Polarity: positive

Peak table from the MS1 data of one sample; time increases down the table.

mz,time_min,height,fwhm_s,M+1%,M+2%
730.707,17.48,3.6e1,4,-,-
602.545,17.49,1.4e2,4,-,-
453.400,17.49,1.4e2,16,-,-
546.482,17.49,1.3e2,5,-,-
464.395,17.49,1.3e2,4,-,-
415.293,17.49,1.2e2,20,-,-
581.465,17.49,1.1e2,3,-,-
726.620,17.49,1.0e2,14,-,-
623.518,17.49,1.0e2,10,-,-
652.654,17.49,1.0e2,15,-,-
502.414,17.49,9.0e1,7,-,-
500.401,17.49,8.7e1,4,-,-
697.566,17.49,7.3e1,6,-,-
786.631,17.49,6.8e1,8,-,-
688.659,17.49,6.0e1,3,-,-
434.357,17.49,5.8e1,9,-,-
402.283,17.49,5.7e1,4,-,-
837.583,17.49,5.5e1,4,-,-
757.595,17.49,4.8e1,4,-,-
384.341,17.49,3.8e1,3,-,-
583.584,17.50,6.5e1,8,-,-
789.605,17.50,5.7e1,4,-,-
787.620,17.50,5.7e1,9,-,-
349.286,17.50,4.3e1,9,-,-
660.613,17.50,1.4e2,3,-,-
480.421,17.50,1.3e2,7,-,-
436.373,17.50,7.8e1,9,-,-
690.686,17.50,6.9e1,4,-,-
666.666,17.50,6.7e1,6,-,-
749.528,17.50,6.6e1,10,-,-
865.643,17.50,5.8e1,6,-,-
367.309,17.50,5.7e1,6,-,-
651.660,17.50,5.4e1,5,-,-
718.537,17.50,5.2e1,12,-,-
774.225,17.50,4.8e1,5,-,-
629.532,17.51,1.4e2,5,-,-
596.593,17.51,1.4e2,4,-,-
583.474,17.51,1.4e2,6,-,-
540.534,17.51,1.2e2,7,-,-
792.561,17.51,8.9e1,3,-,-
619.449,17.51,7.2e1,4,-,-
555.558,17.51,5.3e1,7,-,-
762.202,17.51,4.4e1,6,-,-
627.523,17.52,1.4e2,3,-,-
518.438,17.52,1.4e2,13,-,-
509.464,17.52,1.4e2,5,-,-
584.475,17.52,1.3e2,7,-,-
689.523,17.52,1.2e2,10,-,-
483.371,17.52,1.1e2,3,-,-
581.565,17.52,1.0e2,8,-,-
470.459,17.52,6.5e1,3,-,-
579.544,17.53,1.3e2,4,-,-
423.348,17.53,1.2e2,4,-,-
670.573,17.53,1.2e2,3,-,-
661.490,17.53,1.0e2,3,-,-
721.569,17.53,9.5e1,4,-,-
383.326,17.53,9.2e1,8,-,-
710.602,17.53,7.9e1,3,-,-
418.319,17.53,5.4e1,13,-,-
616.565,17.54,1.4e2,4,-,-
700.208,17.54,1.0e2,12,55,-
747.568,17.54,8.2e1,7,-,-
422.356,17.54,7.5e1,5,-,-
663.636,17.54,7.3e1,4,-,-
772.231,17.54,6.6e1,20,78,-
702.683,17.54,5.3e1,8,-,-
716.692,17.54,5.2e1,4,-,-
533.457,17.55,1.5e2,5,-,-
494.445,17.55,1.3e2,6,-,-
660.622,17.55,1.1e2,7,-,-
676.652,17.55,1.1e2,14,54,-
450.382,17.55,1.1e2,4,-,-
746.561,17.55,1.0e2,24,-,-
511.486,17.55,1.0e2,12,-,-
488.388,17.55,1.0e2,12,-,-
525.402,17.55,7.8e1,3,-,-
739.611,17.55,7.2e1,3,-,-
509.375,17.55,5.1e1,5,-,-
625.640,17.55,4.5e1,6,-,-
603.519,17.55,1.5e2,4,-,-
699.214,17.55,1.4e2,8,-,-
659.542,17.55,1.4e2,4,-,-
645.496,17.55,1.2e2,5,-,-
651.525,17.55,9.5e1,4,-,-
692.684,17.55,8.9e1,8,-,-
683.556,17.55,8.4e1,4,-,-
705.510,17.55,7.0e1,5,-,-
427.387,17.55,6.6e1,12,-,-
444.332,17.55,6.6e1,15,-,-
704.691,17.55,6.4e1,11,-,-
291.250,17.55,4.4e1,6,-,-
656.547,17.56,1.5e2,3,-,-
554.547,17.56,1.4e2,7,-,-
654.558,17.56,1.2e2,5,-,-
555.441,17.56,1.0e2,6,-,-
582.477,17.56,8.5e1,4,-,-
706.680,17.56,5.8e1,3,-,-
434.364,17.56,4.9e1,5,-,-
653.537,17.57,9.0e1,9,-,-
432.336,17.57,5.5e1,21,-,-
701.215,17.57,5.0e1,5,-,-
556.565,17.57,4.8e1,7,-,-
569.460,17.58,1.3e2,7,-,-
610.512,17.58,1.2e2,3,-,-
335.276,17.58,1.1e2,5,-,-
671.564,17.58,1.0e2,8,-,-
523.841,17.58,1.0e2,6,-,-
638.638,17.58,9.9e1,4,-,-
729.599,17.58,8.5e1,6,-,-
528.540,17.58,4.5e1,3,-,-
650.648,17.59,1.1e2,4,-,-
512.509,17.59,9.7e1,5,-,-
502.400,17.59,8.8e1,4,-,-
661.622,17.59,8.5e1,8,-,-
457.340,17.59,8.4e1,6,-,-
447.359,17.60,1.4e2,5,-,-
540.540,17.60,1.1e2,7,-,-
639.520,17.60,1.1e2,5,-,-
102.089,17.60,9.8e1,49,-,-
788.604,17.60,8.2e1,2,-,-
448.364,17.60,8.2e1,9,-,-
460.360,17.60,8.0e1,5,-,-
482.824,17.60,7.5e1,8,-,-
500.400,17.60,7.4e1,4,-,-
637.639,17.60,6.9e1,4,-,-
505.316,17.60,6.0e1,9,-,-
786.614,17.60,5.4e1,6,-,-
664.644,17.61,1.3e2,13,-,-
105.953,17.61,1.2e2,7,-,-
533.364,17.61,1.0e2,4,-,-
217.101,17.61,9.8e1,36,-,-
145.984,17.61,5.1e1,3,-,-
656.557,17.61,1.5e2,4,-,-
429.311,17.61,1.5e2,36,-,-
558.462,17.61,1.4e2,7,-,-
705.517,17.61,1.1e2,3,-,-
607.479,17.61,1.0e2,7,-,-
668.577,17.61,9.7e1,4,-,-
313.231,17.61,9.0e1,31,-,-
371.270,17.61,8.3e1,5,-,-
420.341,17.61,7.4e1,9,-,-
426.379,17.61,6.3e1,10,-,-
591.378,17.61,4.5e1,4,-,-
425.366,17.62,1.3e2,36,-,-
583.464,17.62,1.2e2,5,-,-
703.541,17.62,1.2e2,8,-,-
524.848,17.62,4.7e1,3,-,-
464.401,17.63,1.4e2,17,-,-
627.520,17.63,1.4e2,9,-,-
603.510,17.63,1.3e2,5,-,-
633.596,17.63,8.7e1,4,-,-
688.642,17.63,8.1e1,5,-,-
750.529,17.63,6.6e1,5,-,-
675.636,17.63,6.3e1,4,-,-
358.254,17.63,4.5e1,8,-,-
624.612,17.64,1.4e2,5,-,-
494.436,17.64,1.4e2,6,-,-
593.562,17.64,1.2e2,6,-,-
450.381,17.64,1.1e2,4,-,-
698.216,17.64,1.1e2,8,-,-
581.562,17.64,1.0e2,6,-,-
533.354,17.64,9.0e1,18,-,-
715.567,17.64,6.3e1,4,-,-
331.200,17.64,4.8e1,4,-,-
532.462,17.65,1.4e2,18,-,-
613.506,17.65,1.2e2,5,-,-
525.405,17.65,1.0e2,5,-,-
525.501,17.65,1.0e2,5,-,-
692.663,17.65,9.1e1,3,-,-
719.551,17.65,7.3e1,5,-,-
616.559,17.66,1.5e2,6,-,-
526.417,17.66,1.4e2,3,-,-
462.382,17.66,1.1e2,15,-,-
666.669,17.66,9.5e1,6,-,-
514.414,17.66,8.6e1,10,-,-
702.671,17.66,6.7e1,4,-,-
689.655,17.66,5.5e1,7,-,-
774.220,17.66,5.4e1,3,-,-
418.324,17.66,4.7e1,3,-,-
478.416,17.66,1.4e2,22,-,-
495.451,17.66,1.2e2,4,-,-
714.603,17.66,1.1e2,4,-,-
664.658,17.66,1.1e2,15,-,-
460.350,17.66,8.4e1,3,-,-
747.557,17.66,8.2e1,5,-,-
758.590,17.66,6.1e1,6,-,-
651.647,17.66,5.6e1,4,-,-
712.605,17.67,1.4e2,17,-,-
492.427,17.67,1.3e2,10,-,-
480.423,17.67,1.2e2,5,-,-
405.307,17.67,1.2e2,5,-,-
790.239,17.67,1.2e2,4,75,-
383.326,17.67,8.1e1,10,-,-
740.627,17.67,7.9e1,8,-,-
398.347,17.67,5.3e1,5,-,-
368.301,17.67,5.0e1,15,-,-
528.537,17.67,5.0e1,9,-,-
467.415,17.68,1.2e2,6,-,-
633.585,17.68,1.0e2,6,-,-
704.535,17.68,9.4e1,4,-,-
434.362,17.68,8.1e1,3,-,-
731.568,17.68,7.3e1,7,-,-
688.512,17.68,5.7e1,4,-,-
336.288,17.68,4.7e1,4,-,-
648.627,17.69,1.4e2,3,-,-
539.510,17.69,1.3e2,4,-,-
457.345,17.69,9.0e1,7,-,-
724.627,17.69,6.1e1,8,-,-
652.526,17.69,5.9e1,4,-,-
907.723,17.69,4.7e1,6,-,-
788.593,17.69,3.7e1,5,-,-
452.395,17.70,1.4e2,15,-,-
640.550,17.70,1.3e2,7,-,-
599.495,17.70,1.3e2,6,-,-
579.549,17.70,1.3e2,5,-,-
397.336,17.70,1.3e2,19,-,-
629.524,17.70,1.3e2,11,-,-
726.618,17.70,1.2e2,11,-,-
450.388,17.70,1.2e2,4,-,-
746.573,17.70,1.0e2,9,-,-
511.389,17.70,9.8e1,20,-,-
742.627,17.70,8.3e1,9,-,-
380.314,17.70,7.7e1,4,-,-
734.550,17.70,5.0e1,4,-,-
453.402,17.71,1.4e2,4,-,-
568.564,17.71,1.4e2,7,-,-
607.563,17.71,1.4e2,3,-,-
582.580,17.71,1.4e2,6,-,-
480.432,17.71,1.4e2,5,-,-
492.433,17.71,1.3e2,8,-,-
624.629,17.71,1.2e2,3,-,-
638.645,17.71,1.1e2,5,-,-
639.521,17.71,9.6e1,5,-,-
678.670,17.71,9.5e1,11,-,-
691.515,17.71,8.0e1,7,-,-
661.494,17.71,7.5e1,7,-,-
723.589,17.71,7.1e1,8,-,-
402.288,17.71,6.4e1,15,-,-
761.218,17.71,5.2e1,3,-,-
514.520,17.71,4.5e1,6,-,-
1011.846,17.71,4.4e1,4,-,-
435.354,17.72,1.4e2,7,-,-
530.439,17.72,1.4e2,9,-,-
644.586,17.72,1.3e2,8,-,-
657.553,17.72,1.3e2,7,-,-
544.452,17.72,1.3e2,16,-,-
471.360,17.72,1.2e2,30,49,-
568.467,17.72,1.0e2,11,-,-
553.442,17.72,9.7e1,6,-,-
422.352,17.72,9.1e1,12,-,-
380.321,17.72,9.1e1,24,-,-
381.319,17.72,8.2e1,13,-,-
694.494,17.72,6.4e1,4,-,-
338.336,17.72,5.6e1,11,-,-
438.377,17.72,1.5e2,16,-,-
662.637,17.72,1.4e2,7,53,-
488.390,17.72,1.2e2,6,-,-
502.408,17.72,1.1e2,12,-,-
335.273,17.72,1.1e2,13,-,-
676.662,17.72,1.1e2,7,57,-
511.481,17.72,9.9e1,3,-,-
474.378,17.72,9.8e1,18,-,-
704.680,17.72,8.7e1,3,-,-
406.327,17.72,5.7e1,6,-,-
195.121,17.72,4.2e1,4,-,-
656.554,17.73,1.5e2,7,-,-
525.497,17.73,1.4e2,7,-,-
558.471,17.73,1.3e2,6,-,-
653.534,17.73,1.0e2,5,-,-
668.571,17.73,1.0e2,4,-,-
683.558,17.73,8.3e1,7,-,-
711.589,17.73,7.7e1,8,-,-
460.366,17.73,7.6e1,2,-,-
758.208,17.73,6.9e1,4,-,-
729.578,17.73,6.7e1,8,-,-
458.349,17.73,6.0e1,5,-,-
718.707,17.73,5.1e1,5,-,-
773.621,17.73,4.9e1,3,-,-
497.454,17.74,1.4e2,4,-,-
591.539,17.74,1.4e2,6,-,-
660.623,17.74,1.3e2,6,60,-
596.483,17.74,1.0e2,6,-,-
713.600,17.74,8.6e1,10,-,-
394.330,17.74,8.1e1,4,-,-
660.487,17.74,7.2e1,8,-,-
707.487,17.74,6.4e1,5,-,-
611.176,17.74,5.1e1,8,-,-
412.366,17.74,4.9e1,7,-,-
816.646,17.74,4.5e1,5,-,-
791.605,17.74,4.3e1,5,-,-
583.465,17.75,1.4e2,5,-,-
518.443,17.75,1.4e2,14,-,-
555.450,17.75,1.3e2,3,-,-
490.410,17.75,1.2e2,6,-,-
596.602,17.75,1.2e2,4,-,-
516.426,17.75,1.2e2,8,-,-
701.543,17.75,1.2e2,4,-,-
643.532,17.75,1.2e2,3,-,-
469.351,17.75,1.1e2,3,-,-
483.451,17.75,9.1e1,6,-,-
427.380,17.75,8.7e1,4,-,-
422.347,17.75,8.4e1,5,-,-
434.354,17.75,8.0e1,6,-,-
666.683,17.75,6.6e1,3,-,-
470.449,17.75,6.1e1,7,-,-
766.621,17.75,4.5e1,4,-,-
588.528,17.76,1.4e2,7,-,-
417.308,17.76,1.4e2,9,-,-
467.416,17.76,1.3e2,4,-,-
494.452,17.76,1.3e2,5,-,-
584.484,17.76,1.3e2,6,-,-
411.351,17.76,1.3e2,35,-,-
450.382,17.76,1.2e2,5,-,-
379.299,17.76,1.1e2,13,-,-
511.488,17.76,1.0e2,3,-,-
595.587,17.76,9.6e1,9,-,-
539.423,17.76,9.5e1,6,-,-
619.461,17.76,9.2e1,6,-,-
681.574,17.76,7.8e1,4,-,-
444.334,17.76,6.9e1,5,-,-
413.378,17.76,5.4e1,4,-,-
700.206,17.76,5.4e1,4,-,-
215.119,17.76,5.2e1,3,-,-
870.713,17.76,4.1e1,5,-,-
466.410,17.77,1.4e2,6,-,-
504.426,17.77,1.4e2,14,-,-
712.612,17.77,1.3e2,5,-,-
408.342,17.77,1.2e2,8,-,-
483.365,17.77,1.1e2,5,-,-
690.678,17.77,8.4e1,4,-,-
469.439,17.77,7.9e1,3,-,-
611.624,17.77,7.6e1,6,57,-
704.693,17.77,6.4e1,3,-,-
418.316,17.77,5.7e1,7,-,-
569.576,17.77,5.5e1,5,-,-
484.821,17.77,1.5e2,5,-,-
551.509,17.77,1.5e2,5,-,-
431.325,17.77,1.4e2,28,-,-
273.162,17.77,1.3e2,44,-,-
623.606,17.77,1.2e2,9,-,-
558.479,17.77,1.2e2,4,-,-
553.537,17.77,1.1e2,9,-,-
217.100,17.77,1.0e2,11,-,-
512.506,17.77,8.4e1,5,-,-
501.402,17.78,1.5e2,18,-,-
474.382,17.78,9.8e1,3,-,-
446.336,17.78,8.4e1,3,-,-
719.554,17.78,6.8e1,2,-,-
448.365,17.79,9.2e1,6,-,-
504.829,17.79,9.2e1,6,-,-
610.178,17.79,7.9e1,28,-,-
322.291,17.79,7.3e1,10,-,-
482.822,17.83,9.0e1,7,-,-
270.884,17.83,7.5e1,10,-,-
148.934,17.84,8.4e1,2,-,-
293.852,17.86,9.2e1,4,-,-
130.006,17.86,8.7e1,5,-,-
282.906,17.86,5.0e1,6,-,-
178.991,17.86,3.8e1,4,-,-
241.881,17.87,1.4e2,7,-,-
300.890,17.87,1.4e2,10,-,-
158.002,17.87,1.2e2,15,-,-
302.861,17.87,7.5e1,6,-,-
330.872,17.87,5.4e1,6,-,-
195.992,17.87,4.4e1,7,-,-
171.988,17.88,1.2e2,5,-,-
130.008,17.88,9.7e1,12,-,-
277.861,17.88,7.9e1,6,-,-
326.874,17.88,7.3e1,5,-,-
291.856,17.88,5.9e1,2,-,-
140.956,17.88,5.7e1,21,-,-
124.957,17.88,4.3e1,9,-,-
420.785,17.88,3.7e1,3,-,-
307.870,17.88,8.0e1,5,-,-
398.752,17.88,4.9e1,5,-,-
512.813,17.88,4.0e1,4,-,-
305.870,17.89,9.0e1,7,-,-
328.875,17.89,8.6e1,3,-,-
138.995,17.89,5.6e1,2,-,-
163.992,17.89,5.6e1,8,-,-
314.881,17.89,4.5e1,6,-,-
262.856,17.89,4.3e1,5,-,-
127.967,17.89,3.3e1,12,-,-
169.976,17.90,1.1e2,11,-,-
404.776,17.90,5.7e1,3,-,-
199.985,17.90,5.0e1,7,-,-
112.958,17.90,5.0e1,14,-,-
129.957,17.90,4.5e1,9,-,-
259.880,17.91,7.5e1,6,-,-
126.962,17.91,5.5e1,12,-,-
109.020,17.91,3.9e1,13,-,-
200.996,17.91,3.6e1,3,-,-
406.761,17.91,3.3e1,5,-,-
156.970,17.92,9.0e1,9,-,-
246.933,17.92,3.4e1,6,-,-
371.785,17.93,4.8e1,13,-,-
110.519,17.94,7.2e1,13,-,-
597.632,17.94,3.3e1,5,-,-
147.968,17.94,9.7e1,13,18,-
254.853,17.94,9.5e1,9,-,-
